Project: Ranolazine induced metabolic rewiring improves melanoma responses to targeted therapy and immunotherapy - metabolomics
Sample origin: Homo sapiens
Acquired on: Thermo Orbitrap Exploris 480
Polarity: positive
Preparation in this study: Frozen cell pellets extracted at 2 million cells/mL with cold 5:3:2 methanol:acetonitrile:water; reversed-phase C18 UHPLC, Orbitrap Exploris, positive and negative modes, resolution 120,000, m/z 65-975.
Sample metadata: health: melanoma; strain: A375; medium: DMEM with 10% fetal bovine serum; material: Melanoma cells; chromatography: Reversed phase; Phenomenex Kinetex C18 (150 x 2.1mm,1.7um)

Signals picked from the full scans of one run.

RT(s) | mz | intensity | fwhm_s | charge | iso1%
1 | 141.959 | 4.1e6 | 1 | - | -
1 | 110.020 | 8.2e6 | 1 | - | -
1 | 113.964 | 7.1e6 | 1 | 1 | 3
1 | 97.515 | 2.1e6 | 1 | - | -
1 | 118.528 | 1.8e6 | 1 | - | -
2 | 89.507 | 3.8e7 | 1 | - | -
2 | 98.512 | 3.8e7 | 3 | 1 | 0
2 | 182.985 | 1.3e7 | 4 | - | -
2 | 110.020 | 1.0e7 | 4 | - | -
2 | 99.014 | 2.6e6 | 4 | - | -
2 | 184.986 | 1.8e6 | 2 | - | -
2 | 141.959 | 1.5e7 | 4 | - | -
2 | 113.964 | 1.0e7 | 4 | 1 | 2
2 | 154.990 | 4.2e6 | 5 | - | -
2 | 159.969 | 3.1e6 | 4 | 1 | 4
2 | 112.528 | 3.1e6 | 5 | - | -
2 | 77.999 | 2.6e6 | 4 | - | -
2 | 287.889 | 2.5e6 | 2 | 1 | 4
2 | 87.004 | 1.8e6 | 5 | - | -
2 | 89.507 | 3.6e7 | 2 | 1 | 0
2 | 88.509 | 2.1e6 | 5 | - | -
2 | 68.993 | 1.4e6 | 5 | - | -
3 | 89.507 | 2.9e7 | 1 | 1 | 0
4 | 98.512 | 2.1e7 | 1 | - | -
5 | 98.512 | 2.4e7 | 2 | - | -
5 | 110.020 | 5.8e6 | 4 | - | -
6 | 113.964 | 4.3e6 | 1 | - | -
6 | 89.507 | 1.7e7 | 3 | - | -
6 | 98.512 | 1.7e7 | 4 | - | -
7 | 113.964 | 3.7e6 | 4 | - | -
8 | 81.521 | 1.7e6 | 7 | - | -
9 | 89.507 | 9.8e6 | 2 | - | -
11 | 89.507 | 7.2e6 | 1 | - | -
11 | 141.959 | 2.0e6 | 12 | - | -
13 | 89.507 | 5.6e6 | 3 | - | -
16 | 98.512 | 4.8e6 | 1 | - | -
16 | 81.521 | 1.8e6 | 8 | - | -
17 | 90.526 | 2.2e6 | 12 | - | -
18 | 89.507 | 5.0e6 | 6 | - | -
19 | 159.113 | 1.6e6 | 10 | - | -
20 | 81.521 | 1.7e6 | 1 | - | -
20 | 158.961 | 1.4e6 | 10 | - | -
21 | 159.113 | 1.5e6 | 2 | - | -
22 | 158.961 | 1.4e6 | 2 | - | -
23 | 110.020 | 1.3e6 | 13 | - | -
23 | 158.003 | 1.2e6 | 11 | - | -
24 | 89.507 | 3.8e6 | 3 | - | -
24 | 90.526 | 2.3e6 | 6 | - | -
25 | 159.113 | 1.5e6 | 6 | - | -
26 | 89.507 | 3.3e6 | 2 | - | -
26 | 81.521 | 1.8e6 | 6 | - | -
26 | 89.507 | 3.6e6 | 2 | - | -
28 | 98.512 | 3.4e6 | 2 | - | -
28 | 172.133 | 1.9e6 | 14 | - | -
29 | 98.512 | 3.7e6 | 2 | - | -
29 | 89.507 | 3.5e6 | 4 | - | -
30 | 98.512 | 3.3e6 | 2 | - | -
31 | 90.526 | 2.2e6 | 3 | - | -
31 | 81.521 | 1.7e6 | 2 | - | -
31 | 158.961 | 1.5e6 | 9 | - | -
32 | 89.507 | 3.1e6 | 2 | - | -
32 | 81.521 | 1.7e6 | 2 | - | -
33 | 89.507 | 3.2e6 | 2 | - | -
34 | 82.537 | 4.2e6 | 1 | - | -
34 | 89.507 | 3.2e6 | 2 | - | -
34 | 158.003 | 2.7e6 | 1 | 1 | 4
34 | 73.532 | 2.2e6 | 1 | - | -
34 | 158.961 | 1.4e6 | 5 | - | -
35 | 73.532 | 7.8e6 | 1 | 1 | 0
35 | 94.045 | 4.3e6 | 1 | - | -
36 | 83.536 | 2.2e6 | 2 | - | -
36 | 83.038 | 1.8e6 | 2 | - | -
36 | 74.531 | 1.2e6 | 2 | - | -
36 | 96.553 | 1.2e6 | 2 | - | -
36 | 71.029 | 1.2e6 | 2 | - | -
36 | 82.537 | 1.4e7 | 2 | 1 | 1
36 | 151.035 | 2.7e6 | 2 | 1 | 5
36 | 94.045 | 4.1e6 | 1 | - | -
36 | 73.532 | 3.3e6 | 1 | - | -
37 | 90.977 | 1.7e7 | 1 | - | -
37 | 146.165 | 3.1e6 | 4 | 1 | 8
37 | 272.944 | 1.5e6 | 2 | 1 | 11
38 | 90.977 | 3.1e7 | 2 | 1 | 1
38 | 702.864 | 1.9e7 | 2 | 1 | 11
38 | 770.851 | 1.4e7 | 2 | 1 | 14
38 | 838.838 | 1.0e7 | 2 | 1 | 15
38 | 906.826 | 7.1e6 | 2 | 1 | 15
38 | 668.870 | 6.9e6 | 2 | 1 | 10
38 | 736.858 | 6.1e6 | 2 | 1 | 12
38 | 804.845 | 4.8e6 | 1 | 1 | 12
38 | 600.883 | 4.0e6 | 2 | 1 | 6
38 | 872.832 | 3.0e6 | 1 | 1 | 21
38 | 203.223 | 3.0e6 | 1 | 1 | 9
38 | 974.814 | 2.3e6 | 1 | - | -
38 | 940.820 | 2.3e6 | 1 | 1 | 21
38 | 744.845 | 2.1e6 | 2 | 1 | 14
38 | 676.857 | 2.1e6 | 2 | 1 | 16
38 | 710.851 | 2.0e6 | 2 | 1 | 18
38 | 778.838 | 1.9e6 | 1 | 1 | 19
38 | 812.832 | 1.9e6 | 1 | 1 | 16
38 | 669.372 | 1.7e6 | 2 | 2 | 41
38 | 846.825 | 1.7e6 | 1 | 1 | 18
38 | 737.359 | 1.6e6 | 1 | 2 | 46
38 | 642.863 | 1.5e6 | 1 | 1 | 19
38 | 703.365 | 1.5e6 | 1 | 2 | 139
38 | 880.819 | 1.4e6 | 1 | 1 | 22
38 | 771.353 | 1.3e6 | 1 | 2 | 147
38 | 805.347 | 1.1e6 | 1 | 2 | 53
38 | 635.378 | 1.1e6 | 1 | - | -
38 | 914.813 | 1.1e6 | 1 | 1 | 25
38 | 226.951 | 9.9e7 | 2 | 1 | 4
38 | 430.914 | 2.6e7 | 2 | 1 | 7
38 | 362.926 | 2.6e7 | 2 | 1 | 6
38 | 634.876 | 1.9e7 | 2 | 1 | 9
38 | 498.901 | 1.8e7 | 2 | 1 | 7
38 | 566.889 | 1.7e7 | 2 | 1 | 9
38 | 294.939 | 1.1e7 | 2 | 1 | 5
38 | 425.215 | 9.2e6 | 4 | 1 | 22
38 | 242.925 | 7.3e6 | 2 | - | -
38 | 194.115 | 3.5e6 | 4 | 1 | 9
38 | 446.888 | 2.6e6 | 2 | 1 | 7
38 | 378.900 | 2.4e6 | 2 | 1 | 6
38 | 514.875 | 1.6e6 | 1 | - | -
38 | 582.863 | 1.5e6 | 1 | - | -
38 | 180.099 | 1.5e6 | 4 | 1 | 9
38 | 310.913 | 1.5e6 | 2 | - | -
38 | 718.838 | 1.4e6 | 2 | 1 | 14
38 | 365.193 | 1.3e6 | 3 | 1 | 19
38 | 650.850 | 1.3e6 | 2 | - | -
38 | 786.825 | 1.2e6 | 2 | - | -
38 | 90.977 | 4.2e7 | 1 | 1 | 1
38 | 158.964 | 2.6e7 | 2 | 1 | 2
39 | 232.917 | 9.3e6 | 1 | - | -
39 | 300.905 | 8.2e6 | 1 | - | -
39 | 436.880 | 6.1e6 | 1 | - | -
39 | 322.887 | 5.2e6 | 1 | - | -
39 | 368.892 | 4.1e6 | 1 | - | -
39 | 254.899 | 3.6e6 | 1 | - | -
39 | 352.876 | 1.4e6 | 1 | - | -
39 | 216.923 | 3.4e7 | 1 | 1 | 2
39 | 164.930 | 2.2e7 | 3 | - | -
39 | 80.948 | 1.1e7 | 1 | - | -
39 | 352.898 | 6.9e6 | 1 | - | -
39 | 420.885 | 5.9e6 | 1 | - | -
39 | 290.876 | 3.2e6 | 1 | - | -
39 | 234.894 | 1.1e6 | 1 | - | -
39 | 274.881 | 3.6e6 | 1 | - | -
39 | 280.092 | 3.4e6 | 1 | - | -
39 | 232.897 | 3.3e6 | 1 | - | -
39 | 392.796 | 3.2e6 | 1 | - | -
39 | 390.799 | 2.5e6 | 1 | - | -
39 | 276.878 | 2.1e6 | 1 | - | -
39 | 148.935 | 2.0e6 | 1 | - | -
39 | 244.871 | 1.9e6 | 1 | - | -
39 | 302.829 | 1.4e6 | 1 | - | -
39 | 80.948 | 3.3e7 | 1 | - | -
39 | 82.945 | 1.2e7 | 1 | - | -
39 | 208.891 | 7.1e6 | 1 | - | -
39 | 264.853 | 5.1e6 | 1 | - | -
39 | 266.850 | 4.9e6 | 1 | - | -
39 | 324.808 | 4.2e6 | 1 | - | -
39 | 96.922 | 4.1e6 | 1 | - | -
39 | 382.767 | 3.3e6 | 1 | - | -
39 | 322.811 | 2.9e6 | 1 | - | -
39 | 384.764 | 2.3e6 | 1 | - | -
39 | 380.770 | 2.3e6 | 1 | - | -
39 | 326.805 | 2.1e6 | 1 | - | -
39 | 440.725 | 2.1e6 | 1 | - | -
39 | 442.723 | 1.9e6 | 1 | - | -
39 | 206.055 | 1.7e6 | 1 | - | -
39 | 268.847 | 1.5e6 | 1 | - | -
39 | 452.751 | 1.5e6 | 1 | - | -
39 | 222.868 | 1.5e6 | 1 | - | -
39 | 188.176 | 1.3e6 | 1 | - | -
39 | 500.681 | 1.2e6 | 1 | - | -
39 | 498.684 | 1.2e6 | 1 | - | -
39 | 210.888 | 1.2e6 | 1 | - | -
40 | 256.821 | 9.8e6 | 2 | - | -
40 | 254.824 | 7.7e6 | 2 | - | -
40 | 222.889 | 7.3e6 | 2 | - | -
40 | 314.779 | 6.0e6 | 2 | - | -
40 | 280.847 | 5.5e6 | 6 | - | -
40 | 258.818 | 4.7e6 | 2 | - | -
40 | 372.738 | 4.6e6 | 2 | - | -
40 | 198.862 | 4.4e6 | 2 | - | -
40 | 196.865 | 4.3e6 | 2 | - | -
40 | 374.735 | 3.7e6 | 2 | - | -
40 | 316.776 | 3.7e6 | 2 | - | -
40 | 312.782 | 3.6e6 | 2 | - | -
40 | 282.844 | 3.4e6 | 6 | - | -
40 | 338.806 | 3.4e6 | 5 | - | -
40 | 398.762 | 3.1e6 | 2 | - | -
40 | 340.803 | 3.0e6 | 2 | - | -
40 | 140.904 | 2.8e6 | 2 | - | -
40 | 456.720 | 2.8e6 | 2 | - | -
40 | 490.652 | 2.6e6 | 2 | - | -
40 | 370.741 | 2.4e6 | 2 | - | -
40 | 396.765 | 2.2e6 | 2 | - | -
40 | 180.904 | 2.2e6 | 6 | - | -
40 | 514.679 | 1.9e6 | 2 | - | -
